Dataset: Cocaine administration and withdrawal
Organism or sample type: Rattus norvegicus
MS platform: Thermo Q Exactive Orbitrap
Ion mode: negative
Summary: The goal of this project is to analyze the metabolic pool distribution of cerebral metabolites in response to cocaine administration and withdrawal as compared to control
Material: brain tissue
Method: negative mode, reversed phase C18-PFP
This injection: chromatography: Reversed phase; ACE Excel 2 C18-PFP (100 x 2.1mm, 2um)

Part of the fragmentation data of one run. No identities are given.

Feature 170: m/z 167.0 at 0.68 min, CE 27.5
peak_mz = 123.1 123.9 167.1
Rel. Int. = 0.01 0.13 1.00

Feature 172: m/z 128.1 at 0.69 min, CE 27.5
peak_mz = 128.1
Rel. Int. = 1.00

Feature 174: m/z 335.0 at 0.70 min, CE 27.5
peak_mz = 166.9
Rel. Int. = 1.00

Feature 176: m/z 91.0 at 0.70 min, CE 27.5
peak_mz = 59.1 71.0 89.1 91.1
Rel. Int. = 0.02 0.03 0.03 1.00

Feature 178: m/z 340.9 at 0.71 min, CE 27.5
peak_mz = 118.9 142.8 154.0 160.9 167.0 179.0 250.1 298.1 322.1 323.1
Rel. Int. = 0.15 0.17 0.28 1.00 0.95 0.79 0.21 0.10 0.10 0.45

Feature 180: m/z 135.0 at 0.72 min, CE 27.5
peak_mz = 91.0 135.0
Rel. Int. = 1.00 0.02

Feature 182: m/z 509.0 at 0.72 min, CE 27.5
peak_mz = 167.0
Rel. Int. = 1.00

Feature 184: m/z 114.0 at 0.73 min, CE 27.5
peak_mz = 114.0
Rel. Int. = 1.00

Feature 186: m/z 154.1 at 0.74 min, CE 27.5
peak_mz = 72.0 92.9 107.9 109.0 110.1 118.0 136.0 137.0 154.0
Rel. Int. = 0.01 0.01 0.01 0.02 0.02 0.01 0.22 0.24 1.00

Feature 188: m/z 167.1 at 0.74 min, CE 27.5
peak_mz = 81.0 96.0 102.1 106.8 123.9 125.0 167.0
Rel. Int. = 0.01 0.01 0.02 0.07 0.53 0.04 1.00

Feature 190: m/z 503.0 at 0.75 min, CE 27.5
peak_mz = 161.0 179.0 221.1 263.0 280.8 341.0 425.1 442.9 484.4 485.1
Rel. Int. = 0.09 0.15 0.21 0.12 0.29 0.15 1.00 0.07 0.09 0.65

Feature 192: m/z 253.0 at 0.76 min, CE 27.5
peak_mz = 89.0 91.1 101.0 113.0 119.0 131.0 143.0 150.9 160.9 178.9
Rel. Int. = 0.27 0.10 0.41 0.28 0.35 0.14 0.38 0.13 0.51 1.00

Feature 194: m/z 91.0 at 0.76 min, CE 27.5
peak_mz = 59.0 71.0 89.0 90.9
Rel. Int. = 0.05 0.06 0.03 1.00

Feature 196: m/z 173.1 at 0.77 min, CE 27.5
peak_mz = 129.1 131.0 155.1 156.0 173.1
Rel. Int. = 0.01 1.00 0.02 0.12 0.03

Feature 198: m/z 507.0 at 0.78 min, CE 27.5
peak_mz = 253.1
Rel. Int. = 1.00

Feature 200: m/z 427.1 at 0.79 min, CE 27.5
peak_mz = 131.1 173.1
Rel. Int. = 0.05 1.00

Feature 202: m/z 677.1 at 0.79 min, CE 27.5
peak_mz = 221.1 263.1 280.9 323.1 340.9 383.1 425.0 443.1 485.0 503.0
Rel. Int. = 0.04 0.01 0.05 0.05 0.41 0.03 0.22 0.04 0.05 1.00

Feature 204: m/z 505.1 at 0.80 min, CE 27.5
peak_mz = 161.1 179.0 180.1 220.9 323.1 324.1 340.9 342.0 425.9 485.9
Rel. Int. = 0.08 0.38 0.13 0.08 0.16 0.31 0.50 1.00 0.32 0.11

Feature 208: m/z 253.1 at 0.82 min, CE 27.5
peak_mz = 89.0 91.0 101.0 113.0 119.0 130.9 143.0 150.9 160.9 179.0
Rel. Int. = 0.34 0.21 0.61 0.25 0.39 0.12 0.45 0.20 0.83 1.00

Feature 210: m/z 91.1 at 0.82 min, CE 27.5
peak_mz = 59.0 71.0 89.0 90.9
Rel. Int. = 0.05 0.07 0.04 1.00

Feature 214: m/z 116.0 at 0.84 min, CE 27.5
peak_mz = 116.1
Rel. Int. = 1.00

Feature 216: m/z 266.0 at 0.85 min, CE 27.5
peak_mz = 178.0 222.0
Rel. Int. = 0.13 1.00

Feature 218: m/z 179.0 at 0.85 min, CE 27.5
peak_mz = 77.0 135.2 135.9 137.0 143.1 148.9 161.0 178.9
Rel. Int. = 0.01 0.03 0.39 0.02 0.01 0.01 0.03 1.00

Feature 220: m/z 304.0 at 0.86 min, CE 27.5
peak_mz = 149.0 178.0 180.0 222.1 224.0 225.1 260.0
Rel. Int. = 0.04 0.02 0.02 0.05 1.00 0.07 0.03

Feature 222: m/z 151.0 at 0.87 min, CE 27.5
peak_mz = 74.0 108.0 151.0
Rel. Int. = 0.01 0.09 1.00

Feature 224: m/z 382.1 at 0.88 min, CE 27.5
peak_mz = 114.8 134.0 206.0 207.1 232.1 250.0 251.0 266.0 267.2 364.0
Rel. Int. = 0.05 0.14 1.00 0.11 0.02 0.32 0.02 0.14 0.01 0.06

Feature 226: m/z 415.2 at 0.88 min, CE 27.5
peak_mz = 131.0 143.1 160.9 179.0 221.1 235.0 253.1 262.0 263.0 340.9
Rel. Int. = 0.08 0.23 0.21 1.00 0.19 0.17 0.35 0.33 0.08 0.05

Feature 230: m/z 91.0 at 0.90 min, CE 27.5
peak_mz = 58.9 70.9 89.0 91.0
Rel. Int. = 0.07 0.09 0.04 1.00

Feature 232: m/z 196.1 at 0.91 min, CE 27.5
peak_mz = 71.9 109.0 123.2 124.1 129.0 134.0 135.0 152.0 178.9 180.0
Rel. Int. = 0.02 0.02 0.01 0.01 0.05 0.09 0.39 0.56 1.00 0.02

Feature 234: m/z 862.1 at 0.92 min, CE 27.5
peak_mz = 323.1 340.9 424.9 442.9 503.1 545.2 587.0 605.0 647.0 665.1
Rel. Int. = 0.04 0.12 0.04 0.02 0.31 0.08 0.12 0.14 0.03 1.00

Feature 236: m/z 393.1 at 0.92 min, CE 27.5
peak_mz = 179.1 196.2
Rel. Int. = 0.01 1.00

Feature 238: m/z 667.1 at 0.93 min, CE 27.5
peak_mz = 341.0 342.0 383.1 442.9 443.9 485.3 503.0 504.0 588.1 606.0
Rel. Int. = 0.59 0.25 0.21 0.19 0.13 0.14 0.84 1.00 0.16 0.19

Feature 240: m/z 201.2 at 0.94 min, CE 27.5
peak_mz = 74.0 113.9 156.0 157.1
Rel. Int. = 0.02 0.02 1.00 0.02

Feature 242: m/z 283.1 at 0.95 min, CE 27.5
peak_mz = 150.9 152.0
Rel. Int. = 1.00 0.02

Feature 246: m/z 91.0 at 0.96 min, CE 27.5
peak_mz = 58.9 70.9 89.0 90.9
Rel. Int. = 0.05 0.09 0.04 1.00

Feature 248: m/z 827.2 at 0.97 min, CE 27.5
peak_mz = 323.2 341.1 503.0 545.2 587.1 605.0 665.0 707.3 749.1 766.9
Rel. Int. = 0.87 0.11 0.58 0.26 0.37 0.22 1.00 0.29 0.47 0.23

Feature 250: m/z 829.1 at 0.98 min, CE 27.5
peak_mz = 323.1 341.0 502.9 504.1 545.3 587.0 604.9 665.0 666.1 749.2
Rel. Int. = 0.48 0.13 0.44 0.12 0.11 0.22 0.18 1.00 0.34 0.18

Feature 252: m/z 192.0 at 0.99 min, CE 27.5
peak_mz = 148.0
Rel. Int. = 1.00

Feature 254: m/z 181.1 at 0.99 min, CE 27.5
peak_mz = 122.1 136.8 138.0 139.1 180.9
Rel. Int. = 0.03 0.04 0.58 0.04 1.00

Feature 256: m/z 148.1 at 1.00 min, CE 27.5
peak_mz = 104.0 105.9 118.9 120.0 130.1 147.9
Rel. Int. = 0.01 0.01 0.05 0.06 0.01 1.00

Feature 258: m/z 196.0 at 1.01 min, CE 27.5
peak_mz = 72.0 108.9 129.0 134.0 135.0 149.0 151.3 152.1 178.9 179.9
Rel. Int. = 0.03 0.04 0.05 0.08 0.34 0.03 0.04 0.49 1.00 0.06

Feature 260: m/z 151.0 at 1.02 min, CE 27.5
peak_mz = 50.1 95.0 100.0 121.9 122.9 132.0 132.9 136.0 142.5 151.0
Rel. Int. = 0.29 0.01 0.37 0.02 0.02 0.01 0.01 0.05 0.03 1.00

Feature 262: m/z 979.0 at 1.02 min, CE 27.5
peak_mz = 503.3 545.3 605.0 665.1 688.4 749.2 767.2 827.1 827.7 918.1
Rel. Int. = 0.04 0.12 0.11 0.45 0.03 0.26 0.13 1.00 0.05 0.08

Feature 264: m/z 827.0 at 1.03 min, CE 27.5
peak_mz = 341.0 383.1 442.8 485.2 502.9 587.0 665.0 707.3 749.1 766.9
Rel. Int. = 0.13 0.07 0.11 0.08 0.62 0.14 1.00 0.12 0.37 0.23

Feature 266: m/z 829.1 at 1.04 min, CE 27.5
peak_mz = 503.0 504.0 587.0 588.0 665.1 666.1 749.0 750.0 767.0 768.1
Rel. Int. = 0.49 0.40 0.13 0.12 0.86 1.00 0.18 0.31 0.13 0.20

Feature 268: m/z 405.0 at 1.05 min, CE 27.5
peak_mz = 151.0 272.4 273.0 282.2 282.9
Rel. Int. = 1.00 0.04 0.02 0.02 0.08

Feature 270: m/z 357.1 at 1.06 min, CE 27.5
peak_mz = 275.1 277.0 278.0
Rel. Int. = 0.01 1.00 0.13

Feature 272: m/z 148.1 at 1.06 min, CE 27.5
peak_mz = 100.0 102.9 104.1 119.0 120.1 121.0 129.0 129.9 145.8 148.0
Rel. Int. = 0.13 0.02 0.01 0.09 0.09 0.01 0.04 0.03 0.02 1.00

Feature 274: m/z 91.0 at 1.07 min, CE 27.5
peak_mz = 59.0 71.0 89.1 91.0
Rel. Int. = 0.07 0.11 0.04 1.00

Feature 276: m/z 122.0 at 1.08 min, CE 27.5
peak_mz = 78.0 122.0
Rel. Int. = 0.10 1.00

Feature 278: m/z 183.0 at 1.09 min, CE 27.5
peak_mz = 139.1 164.9
Rel. Int. = 0.01 1.00

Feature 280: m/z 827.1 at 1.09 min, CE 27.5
peak_mz = 341.1 424.8 503.0 545.3 587.2 605.1 665.1 707.3 749.0 766.9
Rel. Int. = 0.22 0.05 0.68 0.15 0.14 0.19 1.00 0.16 0.31 0.23

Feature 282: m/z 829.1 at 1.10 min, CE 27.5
peak_mz = 340.9 503.0 504.1 587.0 605.1 665.0 666.2 749.2 750.1 767.0
Rel. Int. = 0.17 0.48 0.14 0.13 0.11 1.00 0.51 0.18 0.12 0.15

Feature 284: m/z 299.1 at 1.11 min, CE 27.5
peak_mz = 166.9 167.9
Rel. Int. = 1.00 0.04

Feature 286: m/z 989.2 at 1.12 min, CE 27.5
peak_mz = 323.1 502.8 587.0 665.0 707.2 749.2 767.0 827.0 869.3 929.1
Rel. Int. = 0.25 0.12 0.07 0.41 0.11 0.11 0.07 1.00 0.06 0.05

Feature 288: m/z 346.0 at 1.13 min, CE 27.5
peak_mz = 210.9 301.1
Rel. Int. = 1.00 0.02

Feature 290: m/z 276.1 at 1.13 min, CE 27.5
peak_mz = 101.0 114.1 143.1 156.1 160.4 161.0 185.9 216.1 257.3 258.2
Rel. Int. = 0.42 0.36 0.03 0.10 0.11 0.75 1.00 0.10 0.03 0.07

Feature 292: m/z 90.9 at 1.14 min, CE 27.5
peak_mz = 59.0 71.0 88.9 90.9
Rel. Int. = 0.06 0.08 0.04 1.00

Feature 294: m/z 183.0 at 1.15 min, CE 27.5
peak_mz = 139.0 165.0
Rel. Int. = 0.02 1.00

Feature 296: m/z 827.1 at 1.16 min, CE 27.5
peak_mz = 383.1 485.1 503.0 545.2 587.1 605.0 665.0 707.3 749.2 809.1
Rel. Int. = 0.19 0.46 0.51 0.26 0.22 0.21 1.00 0.16 0.98 0.27
